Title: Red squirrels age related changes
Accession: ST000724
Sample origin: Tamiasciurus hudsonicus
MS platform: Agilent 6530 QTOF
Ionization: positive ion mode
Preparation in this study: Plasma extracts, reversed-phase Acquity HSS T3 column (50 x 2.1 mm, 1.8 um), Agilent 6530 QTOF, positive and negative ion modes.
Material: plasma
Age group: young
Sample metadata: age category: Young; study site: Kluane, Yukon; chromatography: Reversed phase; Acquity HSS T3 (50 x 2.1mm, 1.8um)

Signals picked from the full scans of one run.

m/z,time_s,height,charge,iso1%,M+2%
275.163,921,7.1e3,1,22,-
267.134,922,3.1e3,-,-,-
149.004,923,3.0e3,-,-,-
289.144,925,2.9e3,-,-,-
209.098,926,8.2e3,1,17,-
403.140,926,5.3e3,-,-,-
425.122,926,1.1e4,1,25,-
227.109,926,4.5e3,-,-,-
180.136,927,1.3e4,1,13,-
255.158,927,4.1e3,-,-,-
223.133,928,2.6e3,-,-,-
291.158,928,4.4e3,1,17,-
233.152,928,4.2e3,1,16,-
253.123,929,6.6e3,1,20,-
213.131,929,2.7e3,-,-,-
239.106,929,4.4e3,-,-,-
155.086,929,2.7e3,-,-,-
229.124,929,2.6e3,-,-,-
217.123,930,2.9e3,1,21,-
143.996,930,2.9e3,-,-,-
328.250,930,3.1e3,-,-,-
271.153,931,2.8e3,-,-,-
316.248,931,3.1e3,-,-,-
142.966,934,5.3e3,-,-,-
129.983,934,2.9e3,-,-,-
207.136,934,2.8e3,-,-,-
347.222,937,1.2e4,1,25,-
369.204,937,6.2e3,1,24,-
328.249,938,5.2e3,-,-,-
315.138,938,3.3e3,-,-,-
265.173,943,5.6e3,-,-,-
201.093,943,2.8e3,-,-,-
207.172,944,3.0e3,1,19,-
143.995,947,2.8e3,-,-,-
315.135,949,5.1e3,1,26,13
235.164,951,3.4e3,1,21,-
278.149,951,3.2e3,-,-,-
272.186,956,5.8e3,-,-,-
186.985,960,2.7e3,-,-,-
266.173,961,1.6e4,1,20,4
244.191,961,1.3e4,1,21,3
226.180,961,1.1e4,1,25,-
473.126,963,6.6e3,1,24,-
227.107,963,4.6e3,1,21,-
209.107,963,4.6e3,-,-,-
223.134,964,7.1e3,-,-,-
245.115,964,5.1e3,1,16,-
277.143,967,9.3e3,1,16,-
255.161,967,5.5e3,1,18,-
237.148,968,5.3e3,-,-,-
207.136,969,4.0e3,-,-,-
253.146,969,3.3e3,-,-,-
275.128,970,4.5e3,-,-,-
265.174,975,4.3e3,-,-,-
249.148,977,4.0e3,-,-,-
348.276,977,2.6e3,-,-,-
143.960,978,6.9e3,-,-,-
250.178,979,1.5e4,-,-,-
96.962,979,3.7e3,-,-,-
143.993,979,3.2e3,-,-,-
183.079,981,2.9e3,1,20,-
515.297,982,4.1e3,1,31,-
421.275,982,3.9e3,1,30,-
143.963,983,6.6e3,-,-,-
140.989,983,2.6e3,-,-,-
158.009,983,2.6e3,-,-,-
777.693,984,5.3e3,-,-,-
384.275,987,2.9e3,1,28,-
143.996,988,3.1e3,-,-,-
299.165,994,9.4e3,1,21,-
277.180,995,1.4e4,1,19,-
330.265,995,5.7e3,1,22,-
193.121,995,3.8e3,-,-,-
110.009,996,4.8e3,-,-,-
387.181,998,1.8e4,1,24,-
404.208,999,9.0e3,1,27,-
223.167,1001,7.5e3,1,18,-
143.994,1001,3.4e3,-,-,-
289.177,1002,2.8e3,-,-,-
237.149,1002,2.6e3,-,-,-
343.101,1002,2.6e3,1,29,-
343.098,1003,2.6e3,1,29,-
227.165,1004,9.8e3,1,15,-
213.149,1004,3.6e3,-,-,-
167.076,1004,2.9e3,-,-,-
195.138,1004,1.3e4,1,17,-
235.132,1004,8.2e3,1,11,-
253.143,1004,3.1e3,-,-,-
263.128,1006,1.1e4,-,-,-
271.089,1006,3.4e3,-,-,-
240.069,1006,2.6e3,-,-,-
277.144,1007,5.2e3,-,-,-
401.248,1007,3.7e3,1,29,-
194.118,1007,1.4e4,-,-,-
255.159,1007,4.1e3,1,18,-
273.147,1009,1.6e4,1,17,-
251.164,1009,1.2e4,1,21,-
283.131,1009,2.9e3,1,21,-
183.175,1009,3.3e3,1,19,-
201.185,1010,5.5e3,-,-,-
197.095,1010,4.9e3,1,17,-
143.961,1012,7.1e3,-,-,-
203.143,1013,4.6e3,1,21,-
185.078,1013,4.1e3,2,23,-
164.566,1013,2.8e3,2,26,-
249.149,1013,1.0e4,1,19,-
257.116,1014,4.6e3,1,19,-
257.118,1014,4.3e3,-,-,-
143.963,1017,6.9e3,-,-,-
201.185,1017,4.8e3,1,19,-
295.226,1017,3.2e3,-,-,-
183.174,1017,3.0e3,1,21,-
353.231,1018,9.0e3,1,23,-
225.148,1019,3.2e3,-,-,-
186.985,1020,2.9e3,-,-,-
367.175,1021,9.4e3,1,23,-
169.159,1021,3.8e3,-,-,-
362.219,1021,2.6e3,1,30,-
313.182,1023,4.5e3,1,20,-
359.220,1025,5.5e3,1,23,-
267.159,1027,2.6e3,-,-,-
348.991,1027,2.6e3,-,-,-
140.993,1029,2.7e3,-,-,-
183.173,1030,2.7e3,-,-,-
223.167,1031,1.1e4,-,-,-
201.185,1031,5.2e3,1,19,-
274.275,1031,1.4e4,1,20,-
143.960,1031,7.5e3,-,-,-
345.170,1032,3.9e3,1,34,-
353.231,1032,6.5e3,1,25,-
259.096,1033,2.7e3,-,-,-
129.983,1034,2.6e3,-,-,-
239.162,1035,4.1e3,1,15,-
197.133,1035,3.2e3,-,-,-
207.137,1037,4.3e3,-,-,-
185.151,1037,2.8e3,-,-,-
272.258,1038,3.1e3,1,26,-
193.123,1039,3.4e3,-,-,-
318.300,1039,2.6e3,1,29,-
550.315,1041,5.0e3,1,36,-
349.202,1041,3.2e3,1,29,-
371.186,1042,3.1e3,1,26,-
140.990,1044,2.7e3,-,-,-
345.168,1045,1.1e4,1,22,7
186.987,1045,2.7e3,-,-,-
139.966,1046,3.3e3,-,-,-
359.221,1046,3.3e3,1,28,19
300.200,1048,3.8e3,-,-,-
311.187,1049,1.6e4,1,19,7
223.167,1049,1.3e4,1,19,-
230.247,1049,7.7e3,1,20,-
201.185,1049,5.2e3,1,14,-
230.248,1049,7.8e3,1,20,-
550.314,1049,5.4e3,1,31,-
183.174,1049,4.9e3,1,13,-
140.994,1050,2.9e3,-,-,-
134.565,1050,5.8e3,-,-,-
155.079,1050,2.9e3,2,23,-
273.103,1051,8.2e3,1,17,-
268.123,1051,3.3e3,-,-,-
231.612,1052,2.6e3,2,32,-
234.590,1052,5.2e3,-,-,-
168.072,1052,4.1e3,1,17,-
137.542,1052,3.0e3,-,-,-
158.055,1053,1.5e4,2,17,-
217.086,1053,5.4e3,-,-,-
279.055,1053,5.4e3,1,21,-
312.068,1053,2.9e3,-,-,-
149.060,1053,1.1e4,-,-,-
279.057,1053,5.6e3,-,-,-
193.124,1054,3.2e3,-,-,-
357.205,1054,2.7e3,1,23,-
277.178,1055,3.7e3,1,22,-
249.149,1056,4.1e3,-,-,-
290.270,1056,9.9e3,1,20,-
386.291,1057,9.8e3,1,23,-
274.274,1057,4.2e3,-,-,-
265.085,1057,3.5e3,-,-,-
409.163,1060,2.9e3,-,-,-
255.159,1061,2.6e3,-,-,-
143.959,1062,7.3e3,-,-,-
251.163,1062,3.5e3,1,22,-
182.985,1063,1.0e4,-,-,-
550.316,1063,4.0e3,1,34,-
172.170,1063,8.5e3,1,13,-
249.183,1065,5.3e3,-,-,-
97.969,1067,6.3e3,-,-,-
128.988,1067,6.6e3,-,-,-
345.282,1069,3.3e3,-,-,-
344.281,1070,1.5e4,1,27,-
295.192,1070,5.5e3,1,20,-
317.194,1071,4.6e3,-,-,-
273.182,1071,2.6e3,-,-,-
430.317,1072,3.7e3,-,-,-
357.205,1072,3.5e3,1,25,-
230.248,1073,8.0e3,1,16,-
143.958,1074,7.6e3,-,-,-
143.992,1074,3.1e3,-,-,-
294.635,1077,5.4e3,-,-,-
572.296,1077,3.0e3,1,46,-
273.147,1077,8.7e3,1,22,-
233.154,1078,8.2e3,1,17,-
231.139,1078,3.5e3,-,-,-
271.132,1078,1.1e4,1,18,-
249.151,1078,9.1e3,-,-,-
291.158,1079,1.7e4,-,-,-
269.175,1079,6.8e3,-,-,-
251.164,1079,5.8e3,1,22,-
344.226,1079,4.0e3,-,-,-
221.152,1079,4.6e3,-,-,-
529.314,1081,1.0e4,1,38,9
435.289,1081,3.1e3,1,37,-
815.086,1082,8.7e3,2,91,-
409.259,1082,6.3e3,1,29,-
479.337,1082,5.0e3,1,34,-
815.335,1083,9.1e3,2,55,-
519.331,1083,8.0e3,1,35,-
814.837,1083,5.5e3,-,-,-
368.279,1083,2.9e3,-,-,-
215.144,1083,2.7e3,-,-,-
356.280,1084,1.3e4,-,-,-
209.153,1085,3.5e3,1,22,-
572.297,1085,3.3e3,1,30,-
259.190,1086,3.1e3,-,-,-
294.635,1086,4.7e3,-,-,-
280.188,1086,3.6e3,-,-,-
231.136,1087,6.4e3,1,19,-
351.217,1087,2.8e3,1,34,-
283.188,1088,1.5e4,1,13,-
344.280,1088,1.1e4,1,25,-
225.185,1088,7.2e3,-,-,-
267.159,1089,3.5e3,-,-,-
261.197,1089,3.1e3,-,-,-
281.174,1089,1.2e4,1,19,-
241.180,1089,5.5e3,1,18,-
259.131,1089,3.6e3,-,-,-
168.983,1089,3.1e3,-,-,-
129.127,1089,2.6e3,-,-,-
552.330,1090,1.0e4,1,32,9
295.642,1090,3.0e3,-,-,-
309.204,1091,6.0e3,1,26,-
123.004,1092,2.9e3,-,-,-
295.191,1094,3.0e3,1,20,-
297.187,1096,3.9e3,-,-,-
225.148,1096,4.1e3,-,-,-
355.191,1096,2.8e3,1,27,-
648.151,1096,2.6e3,1,53,-
259.133,1097,6.3e3,1,17,-
357.205,1098,9.0e3,1,22,-
335.223,1098,3.6e3,1,31,-
186.984,1099,3.4e3,-,-,-
126.978,1099,9.5e3,-,-,-
281.174,1099,6.5e3,-,-,-
149.061,1099,6.2e3,-,-,-
317.211,1099,3.0e3,-,-,-
289.142,1100,9.4e3,1,19,-
235.135,1100,7.7e3,1,18,-
241.179,1100,3.5e3,1,19,-
315.127,1100,3.0e3,-,-,-
140.989,1100,2.7e3,-,-,-
111.117,1100,5.4e3,1,10,-
199.169,1101,6.2e3,1,14,-
145.955,1102,3.6e3,-,-,-
143.963,1103,8.0e3,-,-,-
207.136,1103,3.8e3,-,-,-
497.349,1103,3.6e3,-,-,-
519.332,1103,3.5e3,1,35,11
185.152,1103,2.7e3,-,-,-
183.140,1105,2.9e3,-,-,-
183.137,1106,3.6e3,-,-,-
651.146,1107,1.2e4,1,57,46
669.180,1109,6.9e3,1,50,44
419.208,1109,3.3e3,1,26,-
550.314,1110,9.9e3,1,31,-
203.180,1110,3.1e3,-,-,-
351.216,1111,3.9e3,-,-,-
273.113,1111,3.9e3,-,-,-
828.898,1111,2.6e3,2,81,-
570.218,1111,1.3e4,1,36,-
560.264,1111,1.2e4,1,32,-
569.213,1111,8.1e3,-,-,-
516.300,1112,1.6e4,1,31,13
533.326,1112,1.6e4,1,34,-
277.144,1112,1.1e4,1,17,-
237.150,1112,1.0e4,-,-,-
469.185,1112,4.7e3,1,32,-
557.255,1113,3.1e3,-,-,-
429.193,1113,2.9e3,1,37,-
535.292,1113,2.9e3,-,-,-
335.223,1113,7.0e3,1,25,-
357.205,1114,1.6e4,1,25,-
285.104,1114,6.7e3,1,21,-
317.212,1114,4.6e3,1,31,-
254.085,1114,4.6e3,1,23,-
238.112,1114,5.5e3,-,-,-
771.409,1115,4.0e3,1,57,20
295.116,1115,4.0e3,1,19,55
459.201,1115,9.8e3,-,-,-
851.399,1116,1.0e4,1,59,19
460.266,1116,8.0e3,1,33,-
137.060,1116,4.8e3,-,-,-
454.245,1116,4.5e3,-,-,-
119.085,1116,3.8e3,1,14,-
302.216,1116,5.7e3,1,27,-
227.085,1116,4.3e3,-,-,-
453.170,1116,3.2e3,-,-,-
446.255,1117,6.0e3,1,34,12
199.169,1121,6.3e3,-,-,-
456.333,1121,3.2e3,-,-,-
181.158,1121,3.1e3,-,-,-
239.162,1122,5.1e3,1,18,-
343.225,1123,4.5e3,1,26,-
167.013,1124,7.3e3,-,-,-
116.986,1124,5.3e3,-,-,-
233.095,1125,6.5e3,1,21,-
519.329,1126,2.7e3,-,-,-
221.154,1128,2.7e3,-,-,-
351.215,1129,4.5e3,-,-,-
99.970,1129,2.9e3,-,-,-
291.159,1130,5.1e3,-,-,-
251.166,1130,3.8e3,-,-,-
140.994,1130,3.0e3,-,-,-
296.220,1130,2.8e3,-,-,-
367.246,1131,5.1e3,-,-,-
113.964,1132,4.3e3,-,-,-
143.961,1133,9.2e3,-,-,-
477.300,1133,6.5e3,1,30,11
357.204,1133,6.0e3,1,26,-
186.985,1133,3.3e3,-,-,-
184.989,1133,7.8e3,-,-,-
311.222,1134,5.3e3,1,22,18
527.250,1134,2.6e3,1,36,-
358.296,1135,1.5e4,1,26,6
221.168,1135,5.4e3,-,-,-
243.136,1136,3.8e3,-,-,-
295.225,1136,3.1e3,-,-,-
158.998,1136,1.3e4,-,-,-
335.221,1136,6.3e3,1,26,-
129.982,1138,3.1e3,-,-,-
355.245,1138,2.7e3,-,-,-
550.314,1144,3.3e3,1,40,-
269.177,1144,2.8e3,-,-,-
480.337,1144,3.9e3,1,27,-
186.983,1144,3.3e3,-,-,-
519.330,1145,1.0e4,1,34,9
581.300,1145,3.2e3,1,35,-
158.010,1145,2.7e3,-,-,-
479.337,1145,1.1e4,1,32,10
319.196,1145,5.6e3,-,-,-
461.326,1145,3.5e3,1,35,-
128.988,1146,6.4e3,-,-,-
357.203,1147,3.6e3,1,26,-
99.970,1147,3.3e3,-,-,-
139.967,1147,3.2e3,-,-,-
110.009,1148,4.5e3,-,-,-
317.213,1148,3.2e3,-,-,-
158.998,1148,1.2e4,-,-,-
140.994,1148,3.0e3,-,-,-
172.977,1149,1.1e4,-,-,-
143.962,1149,9.0e3,-,-,-
167.013,1149,7.1e3,1,12,-
116.986,1149,5.0e3,-,-,-
512.337,1149,3.1e3,1,32,-
145.955,1150,3.6e3,-,-,-
168.983,1150,2.9e3,-,-,-
370.296,1151,9.9e3,1,25,8
97.970,1151,5.8e3,-,-,-
186.986,1151,3.0e3,-,-,-
184.987,1152,8.2e3,-,-,-
367.246,1152,3.7e3,1,22,-
343.296,1153,6.3e3,1,35,-
142.967,1153,4.6e3,-,-,-
123.004,1153,3.0e3,-,-,-
113.964,1153,4.1e3,-,-,-
221.153,1153,3.0e3,1,17,-
182.985,1154,1.0e4,-,-,-
357.205,1154,6.7e3,1,25,-
243.137,1154,5.9e3,1,19,-
121.001,1156,1.1e4,-,-,-
172.923,1156,8.8e3,-,-,-
184.934,1156,7.5e3,-,-,-
145.903,1156,3.7e3,-,-,-
143.909,1156,8.2e3,-,-,-
93.023,1156,2.9e3,-,-,-
139.060,1156,2.8e3,-,-,-
95.039,1157,1.3e4,1,11,-
153.539,1157,1.0e4,2,21,-
83.040,1157,9.6e3,1,9,-
109.053,1157,9.5e3,1,12,-
265.106,1157,6.5e3,-,-,-
97.935,1157,5.6e3,-,-,-
208.152,1157,5.1e3,-,-,-
167.090,1157,4.6e3,-,-,-
241.161,1157,3.5e3,-,-,-
258.190,1157,3.4e3,-,-,-
255.177,1157,3.3e3,-,-,-
57.030,1157,3.2e3,-,-,-
115.062,1157,2.7e3,-,-,-
151.096,1157,1.3e4,1,16,-
149.080,1157,1.1e4,-,-,-
